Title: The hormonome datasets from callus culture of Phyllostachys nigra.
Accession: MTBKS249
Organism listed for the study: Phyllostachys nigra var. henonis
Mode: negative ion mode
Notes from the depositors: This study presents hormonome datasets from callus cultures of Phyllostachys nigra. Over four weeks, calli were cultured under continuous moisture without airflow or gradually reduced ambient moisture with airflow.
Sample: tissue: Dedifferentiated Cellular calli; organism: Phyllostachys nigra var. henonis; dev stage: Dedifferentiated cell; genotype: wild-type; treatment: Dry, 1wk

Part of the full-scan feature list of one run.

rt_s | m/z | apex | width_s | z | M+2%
663 | 174.122 | 1.8e4 | 7 | - | -
664 | 179.108 | 1.0e3 | 3 | - | -
666 | 179.030 | 5.8e2 | 3 | - | -
670 | 179.062 | 1.8e3 | 6 | - | -
670 | 174.077 | 4.0e3 | 8 | - | -
672 | 174.122 | 1.9e4 | 12 | - | -
673 | 179.071 | 3.9e5 | 7 | - | -
674 | 178.978 | 2.4e4 | 31 | - | -
675 | 174.041 | 2.1e3 | 30 | - | -
676 | 173.995 | 7.4e2 | 2 | - | -
680 | 179.056 | 5.0e3 | 62 | - | -
681 | 179.082 | 9.9e2 | 3 | - | -
681 | 179.064 | 1.1e3 | 5 | - | -
682 | 174.020 | 1.9e3 | 9 | - | -
683 | 179.035 | 8.0e5 | 8 | - | -
688 | 179.046 | 2.1e3 | 3 | - | -
689 | 173.995 | 8.8e2 | 3 | - | -
689 | 179.087 | 9.6e2 | 2 | - | -
691 | 263.056 | 4.4e3 | 4 | - | -
692 | 263.150 | 2.8e3 | 4 | - | -
692 | 262.934 | 1.3e3 | 2 | - | -
692 | 269.060 | 1.6e3 | 4 | - | -
693 | 263.112 | 3.2e3 | 5 | - | -
697 | 263.042 | 9.6e2 | 3 | - | -
698 | 269.212 | 6.3e3 | 179 | - | -
698 | 263.092 | 2.6e4 | 11 | - | -
699 | 269.059 | 1.9e3 | 5 | - | -
700 | 269.249 | 1.3e3 | 4 | - | -
700 | 269.123 | 1.7e3 | 3 | - | -
701 | 263.035 | 4.3e3 | 25 | - | -
703 | 262.934 | 1.1e3 | 4 | - | -
703 | 269.114 | 1.8e3 | 4 | - | -
705 | 269.248 | 1.4e3 | 3 | - | -
707 | 269.249 | 1.3e3 | 2 | - | -
709 | 263.140 | 2.2e3 | 6 | - | -
709 | 269.059 | 2.8e3 | 6 | - | -
709 | 269.046 | 1.7e3 | 3 | - | -
714 | 269.249 | 1.7e3 | 4 | - | -
714 | 269.045 | 1.4e3 | 3 | - | -
718 | 269.124 | 1.6e3 | 5 | - | -
719 | 263.077 | 7.0e3 | 78 | - | -
719 | 262.934 | 1.2e3 | 4 | - | -
722 | 269.176 | 9.0e3 | 7 | - | -
722 | 263.140 | 1.1e3 | 6 | - | -
724 | 269.167 | 1.3e4 | 6 | - | -
725 | 262.934 | 1.7e3 | 9 | - | -
726 | 263.050 | 1.3e3 | 6 | - | -
727 | 269.115 | 3.8e3 | 6 | - | -
728 | 263.129 | 8.1e4 | 6 | - | -
728 | 269.249 | 1.3e3 | 3 | - | -
730 | 263.113 | 5.4e3 | 6 | - | -
732 | 269.103 | 2.2e5 | 10 | - | -
735 | 269.059 | 9.6e2 | 2 | - | -
737 | 269.176 | 1.5e4 | 6 | - | -
739 | 269.123 | 2.0e3 | 4 | - | -
739 | 269.059 | 2.2e3 | 6 | - | -
739 | 263.150 | 2.7e4 | 6 | - | -
740 | 269.249 | 1.7e3 | 2 | - | -
741 | 269.023 | 1.1e3 | 5 | - | -
743 | 262.976 | 2.5e3 | 20 | - | -
744 | 269.093 | 1.0e4 | 4 | - | -
744 | 269.159 | 6.2e3 | 5 | - | -
746 | 269.046 | 5.3e3 | 6 | - | -
747 | 263.104 | 6.5e5 | 6 | - | -
749 | 263.140 | 2.4e3 | 6 | - | -
749 | 269.150 | 5.8e3 | 5 | - | -
749 | 269.115 | 9.2e2 | 3 | - | -
752 | 269.059 | 2.1e3 | 5 | - | -
753 | 269.067 | 3.4e3 | 9 | - | -
756 | 263.093 | 3.9e5 | 5 | - | -
758 | 269.124 | 1.3e3 | 4 | - | -
760 | 269.151 | 3.8e3 | 5 | - | -
761 | 263.069 | 2.3e3 | 12 | - | -
761 | 269.082 | 1.0e3 | 2 | - | -
765 | 269.151 | 1.8e3 | 4 | - | -
765 | 269.046 | 3.8e3 | 6 | - | -
767 | 269.249 | 1.3e3 | 4 | - | -
768 | 263.041 | 1.5e3 | 4 | - | -
768 | 263.069 | 1.5e3 | 5 | - | -
771 | 262.976 | 1.7e3 | 14 | - | -
773 | 263.129 | 4.9e4 | 5 | - | -
773 | 263.104 | 1.2e4 | 11 | - | -
773 | 269.115 | 1.0e3 | 3 | - | -
774 | 269.176 | 2.9e4 | 9 | - | -
776 | 263.041 | 1.3e3 | 4 | - | -
777 | 269.060 | 2.0e3 | 6 | - | -
778 | 269.130 | 1.1e4 | 5 | - | -
779 | 269.103 | 5.1e4 | 7 | - | -
780 | 263.035 | 1.8e3 | 8 | - | -
780 | 269.140 | 1.2e5 | 18 | - | -
782 | 263.177 | 1.5e3 | 6 | - | -
783 | 262.934 | 9.4e2 | 2 | - | -
784 | 269.166 | 9.5e5 | 5 | - | -
787 | 263.129 | 7.6e5 | 5 | - | -
787 | 269.175 | 2.4e4 | 8 | - | -
789 | 263.041 | 4.3e3 | 6 | - | -
789 | 269.025 | 2.9e3 | 6 | - | -
790 | 269.046 | 5.0e3 | 6 | - | -
791 | 269.082 | 1.2e3 | 7 | - | -
791 | 263.025 | 3.8e3 | 6 | - | -
791 | 263.069 | 1.8e3 | 14 | - | -
792 | 269.114 | 8.9e2 | 2 | - | -
795 | 263.035 | 1.6e3 | 4 | - | -
797 | 268.999 | 5.7e4 | 7 | - | -
799 | 269.249 | 1.3e3 | 3 | - | -
799 | 263.140 | 1.3e3 | 6 | - | -
801 | 269.123 | 2.4e3 | 10 | - | -
801 | 262.935 | 1.8e3 | 6 | - | -
802 | 269.067 | 2.8e3 | 15 | - | -
803 | 263.035 | 1.9e3 | 3 | - | -
804 | 269.159 | 1.4e4 | 8 | - | -
804 | 269.115 | 1.9e3 | 7 | - | -
805 | 263.069 | 2.6e3 | 8 | - | -
805 | 263.150 | 2.5e3 | 4 | - | -
806 | 262.935 | 1.7e3 | 4 | - | -
806 | 262.976 | 1.4e3 | 7 | - | -
812 | 268.999 | 2.4e4 | 6 | - | -
812 | 262.935 | 1.2e3 | 5 | - | -
815 | 263.035 | 1.7e3 | 8 | - | -
816 | 263.041 | 2.4e3 | 2 | - | -
816 | 262.976 | 1.4e3 | 2 | - | -
818 | 269.067 | 2.0e3 | 14 | - | -
819 | 269.123 | 1.8e3 | 5 | - | -
819 | 263.041 | 1.5e3 | 2 | - | -
820 | 262.935 | 1.3e3 | 2 | - | -
822 | 269.115 | 2.2e3 | 8 | - | -
822 | 262.988 | 1.1e4 | 6 | - | -
823 | 263.035 | 1.9e3 | 6 | - | -
824 | 269.167 | 1.2e3 | 3 | - | -
825 | 268.999 | 1.4e3 | 3 | - | -
826 | 263.042 | 1.2e3 | 3 | - | -
826 | 269.159 | 1.3e3 | 3 | - | -
827 | 263.149 | 4.2e3 | 9 | - | -
828 | 263.069 | 1.5e3 | 7 | - | -
831 | 263.041 | 1.7e3 | 6 | - | -
831 | 269.082 | 1.4e4 | 6 | - | -
832 | 263.140 | 2.0e3 | 8 | - | -
835 | 269.035 | 1.3e3 | 3 | - | -
836 | 263.140 | 1.4e3 | 6 | - | -
837 | 262.934 | 1.8e3 | 15 | - | -
838 | 269.059 | 3.1e3 | 6 | - | -
840 | 263.035 | 1.3e3 | 4 | - | -
841 | 269.123 | 1.5e3 | 5 | - | -
843 | 269.115 | 1.4e3 | 6 | - | -
843 | 263.069 | 1.4e3 | 4 | - | -
845 | 268.999 | 9.1e3 | 7 | - | -
846 | 263.140 | 1.4e3 | 7 | - | -
846 | 263.056 | 2.4e3 | 6 | - | -
848 | 263.068 | 1.3e3 | 4 | - | -
851 | 269.249 | 1.1e3 | 3 | - | -
853 | 263.041 | 1.9e3 | 10 | - | -
855 | 263.140 | 1.0e3 | 4 | - | -
856 | 262.935 | 2.1e3 | 15 | - | -
856 | 269.176 | 2.3e5 | 7 | - | -
858 | 263.104 | 1.6e4 | 8 | - | -
859 | 269.006 | 1.2e3 | 2 | - | -
861 | 262.934 | 1.9e3 | 8 | - | -
862 | 269.017 | 2.2e3 | 5 | - | -
862 | 263.035 | 1.4e3 | 5 | - | -
863 | 269.129 | 1.4e3 | 6 | - | -
865 | 269.067 | 2.6e3 | 10 | - | -
865 | 263.006 | 2.4e4 | 6 | - | -
866 | 263.140 | 3.2e3 | 6 | - | -
866 | 269.088 | 1.1e4 | 105 | - | -
866 | 268.999 | 2.6e3 | 8 | - | -
868 | 263.035 | 1.8e3 | 2 | - | -
869 | 263.113 | 2.3e3 | 6 | - | -
872 | 214.153 | 1.2e3 | 4 | - | -
872 | 214.063 | 1.2e3 | 5 | - | -
873 | 209.100 | 9.6e2 | 3 | - | -
875 | 214.072 | 1.6e3 | 5 | - | -
876 | 209.101 | 8.3e2 | 4 | - | -
876 | 214.117 | 9.1e4 | 6 | - | -
878 | 209.056 | 1.7e3 | 17 | - | -
879 | 214.080 | 1.0e3 | 3 | - | -
879 | 209.021 | 7.8e2 | 4 | - | -
881 | 209.013 | 1.8e3 | 3 | - | -
881 | 214.145 | 7.8e5 | 7 | - | -
883 | 214.153 | 3.5e3 | 8 | - | -
883 | 214.160 | 1.8e3 | 3 | - | -
883 | 214.088 | 1.2e3 | 4 | - | -
886 | 209.067 | 1.1e4 | 149 | - | -
886 | 209.095 | 5.6e3 | 99 | - | -
888 | 209.013 | 1.1e3 | 3 | - | -
894 | 209.101 | 2.8e4 | 7 | - | -
896 | 214.109 | 2.6e4 | 8 | - | -
902 | 214.080 | 7.5e2 | 3 | - | -
903 | 209.013 | 1.5e3 | 7 | - | -
903 | 214.072 | 1.1e3 | 2 | - | -
906 | 214.080 | 8.8e2 | 2 | - | -
907 | 209.082 | 3.2e4 | 11 | - | -
909 | 214.117 | 2.5e4 | 6 | - | -
909 | 209.009 | 3.6e3 | 32 | - | -
911 | 208.985 | 1.7e3 | 6 | - | -
911 | 214.149 | 5.7e5 | 7 | - | -
911 | 209.013 | 1.6e3 | 3 | - | -
911 | 209.101 | 7.0e2 | 4 | - | -
914 | 209.057 | 1.5e3 | 14 | - | -
917 | 214.063 | 1.6e3 | 13 | - | -
919 | 209.013 | 1.5e3 | 13 | - | -
921 | 209.155 | 1.3e3 | 11 | - | -
922 | 214.080 | 1.5e3 | 2 | - | -
923 | 214.003 | 2.0e3 | 54 | - | -
923 | 209.021 | 1.0e3 | 2 | - | -
923 | 214.091 | 3.1e3 | 7 | - | -
924 | 209.057 | 1.2e3 | 3 | - | -
926 | 214.150 | 2.7e4 | 8 | - | -
927 | 209.057 | 1.5e3 | 4 | - | -
928 | 213.952 | 1.1e3 | 2 | - | -
928 | 209.020 | 7.3e2 | 2 | - | -
929 | 214.062 | 1.6e3 | 5 | - | -
931 | 209.155 | 1.4e3 | 5 | - | -
932 | 209.021 | 6.9e2 | 4 | - | -
933 | 214.063 | 1.1e3 | 3 | - | -
934 | 214.072 | 9.4e2 | 4 | - | -
935 | 209.013 | 1.4e3 | 4 | - | -
936 | 209.155 | 7.7e2 | 3 | - | -
937 | 209.058 | 1.7e3 | 8 | - | -
937 | 208.985 | 1.8e3 | 12 | - | -
938 | 214.072 | 9.4e2 | 3 | - | -
940 | 214.080 | 1.0e3 | 6 | - | -
941 | 209.013 | 1.6e3 | 3 | - | -
941 | 209.101 | 8.2e2 | 4 | - | -
942 | 214.036 | 7.4e2 | 4 | - | -
944 | 209.013 | 1.3e3 | 3 | - | -
944 | 209.101 | 1.1e3 | 4 | - | -
945 | 214.153 | 9.3e2 | 2 | - | -
946 | 214.072 | 1.2e3 | 17 | - | -
947 | 209.021 | 1.0e3 | 3 | - | -
950 | 214.081 | 8.6e2 | 2 | - | -
951 | 209.118 | 1.7e4 | 32 | - | -
954 | 208.984 | 1.3e3 | 6 | - | -
956 | 209.101 | 2.8e4 | 8 | - | -
956 | 214.080 | 7.3e2 | 5 | - | -
956 | 214.063 | 1.5e3 | 8 | - | -
961 | 214.153 | 1.3e3 | 8 | - | -
961 | 214.080 | 9.9e2 | 6 | - | -
961 | 214.072 | 1.1e3 | 4 | - | -
965 | 214.109 | 2.5e3 | 47 | - | -
967 | 209.082 | 2.8e5 | 7 | - | -
968 | 209.101 | 5.4e4 | 8 | - | -
969 | 214.072 | 1.0e3 | 6 | - | -
970 | 214.063 | 1.4e3 | 8 | - | -
970 | 209.107 | 1.0e3 | 2 | - | -
971 | 214.036 | 7.8e2 | 3 | - | -
973 | 209.013 | 1.2e3 | 5 | - | -
974 | 213.952 | 7.4e2 | 4 | - | -
974 | 209.155 | 1.1e3 | 4 | - | -
977 | 214.063 | 1.4e3 | 5 | - | -
977 | 209.021 | 8.3e2 | 2 | - | -
978 | 214.072 | 1.1e3 | 4 | - | -
980 | 214.152 | 1.5e3 | 3 | - | -
982 | 209.155 | 1.4e3 | 10 | - | -
982 | 214.063 | 1.8e3 | 4 | - | -
983 | 209.057 | 1.7e3 | 4 | - | -
984 | 214.153 | 1.3e3 | 3 | - | -
984 | 214.003 | 1.8e3 | 2 | - | -
985 | 209.021 | 1.2e3 | 5 | - | -
985 | 214.072 | 1.3e3 | 8 | - | -
986 | 209.056 | 1.8e3 | 3 | - | -
987 | 209.094 | 4.2e3 | 50 | - | -
988 | 209.013 | 1.5e3 | 7 | - | -
988 | 214.145 | 8.5e4 | 8 | - | -
992 | 214.062 | 1.5e3 | 5 | - | -
994 | 209.013 | 1.4e3 | 4 | - | -
997 | 209.101 | 8.0e2 | 4 | - | -
998 | 208.985 | 1.7e3 | 18 | - | -
1000 | 208.940 | 4.0e3 | 29 | - | -
1000 | 214.153 | 2.6e3 | 8 | - | -
1001 | 214.036 | 1.1e3 | 5 | - | -
1002 | 209.057 | 1.7e3 | 11 | - | -
1004 | 209.046 | 6.6e3 | 149 | - | -
1007 | 214.072 | 1.3e3 | 3 | - | -
1008 | 209.101 | 7.6e2 | 3 | - | -
1008 | 209.020 | 7.2e2 | 3 | - | -
1010 | 214.153 | 1.8e3 | 4 | - | -
1010 | 208.984 | 1.7e3 | 5 | - | -
1011 | 209.013 | 1.4e3 | 4 | - | -
1011 | 214.072 | 1.4e3 | 3 | - | -
1011 | 214.036 | 1.4e3 | 4 | - | -
1012 | 214.063 | 1.1e3 | 5 | - | -
1013 | 209.155 | 1.4e3 | 10 | - | -
1016 | 214.003 | 1.9e3 | 17 | - | -
1017 | 209.021 | 1.4e3 | 3 | - | -
1018 | 214.063 | 1.2e3 | 3 | - | -
1022 | 333.183 | 3.7e3 | 7 | - | -
1023 | 331.130 | 1.7e3 | 4 | - | -
1023 | 333.147 | 2.6e3 | 5 | - | -
1023 | 333.219 | 2.4e3 | 6 | - | -
1023 | 331.071 | 1.9e3 | 3 | - | -
1024 | 333.229 | 2.0e3 | 4 | - | -
1025 | 331.140 | 9.3e3 | 23 | - | -
1029 | 330.984 | 2.1e3 | 14 | - | -
1030 | 331.131 | 2.3e3 | 17 | - | -
1031 | 331.204 | 1.4e3 | 7 | - | -
1032 | 333.110 | 1.5e3 | 4 | - | -
1033 | 333.183 | 1.6e3 | 12 | - | -
1034 | 333.219 | 1.7e3 | 3 | - | -
1034 | 331.167 | 3.0e3 | 19 | - | -
1034 | 331.192 | 1.1e3 | 4 | - | -
1036 | 331.249 | 6.4e4 | 7 | - | -
1036 | 331.119 | 9.1e3 | 9 | - | -
1036 | 331.046 | 2.9e3 | 6 | - | -
1037 | 333.111 | 1.8e3 | 2 | - | -
1038 | 333.120 | 4.6e3 | 22 | - | -
1038 | 333.255 | 1.5e3 | 3 | - | -
1038 | 333.147 | 2.5e3 | 12 | - | -
1039 | 333.110 | 1.4e3 | 3 | - | -
1040 | 333.099 | 1.6e3 | 3 | - | -
1042 | 333.229 | 2.5e3 | 17 | - | -
1044 | 331.167 | 2.3e3 | 3 | - | -
1047 | 333.031 | 7.7e3 | 6 | - | -
1048 | 331.104 | 6.0e3 | 89 | - | -
1049 | 331.266 | 6.4e3 | 8 | - | -
1050 | 333.245 | 2.5e4 | 9 | - | -
1050 | 331.240 | 3.0e6 | 9 | - | -
1052 | 333.022 | 1.2e3 | 2 | - | -
1055 | 331.203 | 2.3e3 | 3 | - | -
1056 | 331.193 | 5.8e3 | 5 | - | -
1058 | 333.100 | 2.6e3 | 4 | - | -
1059 | 333.110 | 1.5e3 | 2 | - | -
1060 | 331.120 | 3.0e3 | 6 | - | -
1060 | 333.208 | 2.4e3 | 4 | - | -
1061 | 331.240 | 1.8e6 | 7 | - | -
1061 | 333.245 | 1.5e4 | 8 | - | -
1063 | 331.120 | 3.8e3 | 4 | - | -
1064 | 333.229 | 2.0e3 | 5 | - | -
1065 | 331.192 | 1.9e3 | 2 | - | -
1067 | 330.984 | 2.2e3 | 2 | - | -
1067 | 333.147 | 1.9e3 | 12 | - | -
1068 | 333.156 | 5.5e3 | 44 | - | -
1068 | 331.000 | 1.3e4 | 89 | - | -
1070 | 331.260 | 5.1e3 | 3 | - | -
1071 | 333.182 | 2.1e3 | 13 | - | -
1072 | 333.219 | 1.4e3 | 3 | - | -
1075 | 331.177 | 7.3e4 | 10 | - | -
1080 | 333.168 | 2.2e6 | 8 | - | -
1080 | 331.192 | 2.5e3 | 9 | - | -
1084 | 331.095 | 2.0e3 | 5 | - | -
1085 | 331.167 | 1.7e3 | 5 | - | -
1087 | 330.983 | 2.4e3 | 9 | - | -
1087 | 333.120 | 3.5e3 | 12 | - | -
1087 | 333.229 | 2.1e3 | 3 | - | -
1090 | 333.208 | 2.0e3 | 2 | - | -
1091 | 333.099 | 1.1e3 | 2 | - | -
1091 | 331.249 | 5.6e4 | 7 | - | -
1093 | 330.983 | 1.9e3 | 6 | - | -
1093 | 333.183 | 1.6e3 | 3 | - | -
1094 | 333.075 | 3.6e3 | 11 | - | -
1094 | 333.050 | 2.3e3 | 5 | - | -
1095 | 331.177 | 4.7e4 | 11 | - | -
1096 | 331.118 | 6.3e3 | 16 | - | -
1097 | 333.208 | 2.6e3 | 8 | - | -
1097 | 331.154 | 1.8e4 | 12 | - | -
1098 | 333.157 | 4.9e3 | 23 | - | -
1103 | 333.229 | 5.8e3 | 14 | - | -
1103 | 331.131 | 1.6e3 | 7 | - | -
1104 | 333.111 | 1.4e3 | 3 | - | -
1107 | 331.167 | 2.2e3 | 8 | - | -
1107 | 333.208 | 1.6e3 | 4 | - | -
1109 | 331.204 | 1.9e3 | 12 | - | -
1109 | 330.984 | 2.3e3 | 10 | - | -
1109 | 331.192 | 1.6e3 | 3 | - | -
1112 | 322.130 | 1.4e3 | 2 | - | -
1113 | 328.140 | 2.0e3 | 3 | - | -
1113 | 328.120 | 1.3e3 | 2 | - | -
1113 | 322.071 | 2.6e3 | 5 | - | -
1116 | 328.120 | 1.7e3 | 2 | - | -
1118 | 322.130 | 1.3e3 | 3 | - | -
1120 | 328.177 | 1.8e4 | 8 | - | -
1129 | 322.130 | 1.4e3 | 3 | - | -
1130 | 328.222 | 4.8e5 | 14 | - | -
1132 | 328.168 | 9.5e2 | 2 | - | -
1136 | 328.249 | 1.3e3 | 4 | - | -
1138 | 322.187 | 1.5e3 | 5 | - | -
1142 | 322.203 | 1.7e4 | 8 | - | -
1143 | 328.158 | 1.5e3 | 4 | - | -
1144 | 328.149 | 3.8e3 | 8 | - | -
1147 | 328.249 | 2.5e3 | 8 | - | -
1150 | 322.094 | 2.0e3 | 12 | - | -
1152 | 322.130 | 1.5e3 | 5 | - | -
1156 | 322.130 | 1.6e3 | 2 | - | -
1159 | 322.175 | 1.0e4 | 20 | - | -
1160 | 328.139 | 5.6e3 | 10 | - | -
1161 | 322.211 | 1.6e3 | 9 | - | -
1163 | 322.130 | 1.7e3 | 4 | - | -
1167 | 328.157 | 2.0e3 | 3 | - | -
1169 | 322.130 | 1.5e3 | 4 | - | -
1170 | 328.177 | 2.6e3 | 16 | - | -
1170 | 328.292 | 3.8e3 | 3 | - | -
1172 | 322.166 | 5.2e3 | 10 | - | -
1173 | 328.223 | 3.8e6 | 8 | - | -
1174 | 322.130 | 1.5e3 | 3 | - | -
1176 | 322.203 | 2.2e4 | 11 | - | -
1179 | 328.120 | 2.2e3 | 6 | - | -
1185 | 328.140 | 2.2e3 | 13 | - | -
1187 | 328.177 | 1.8e3 | 9 | - | -
1190 | 328.249 | 2.2e3 | 9 | - | -
1190 | 328.120 | 1.9e3 | 2 | - | -
1196 | 328.140 | 2.1e3 | 5 | - | -
1197 | 322.211 | 3.2e3 | 8 | - | -
1197 | 322.166 | 1.8e3 | 7 | - | -
1198 | 328.213 | 2.8e3 | 3 | - | -
1198 | 328.149 | 2.0e3 | 3 | - | -
1201 | 328.149 | 2.4e3 | 6 | - | -
1202 | 328.177 | 1.5e3 | 3 | - | -
1204 | 322.136 | 2.3e4 | 9 | - | -
1213 | 328.156 | 9.4e2 | 3 | - | -
1228 | 328.157 | 1.5e3 | 2 | - | -
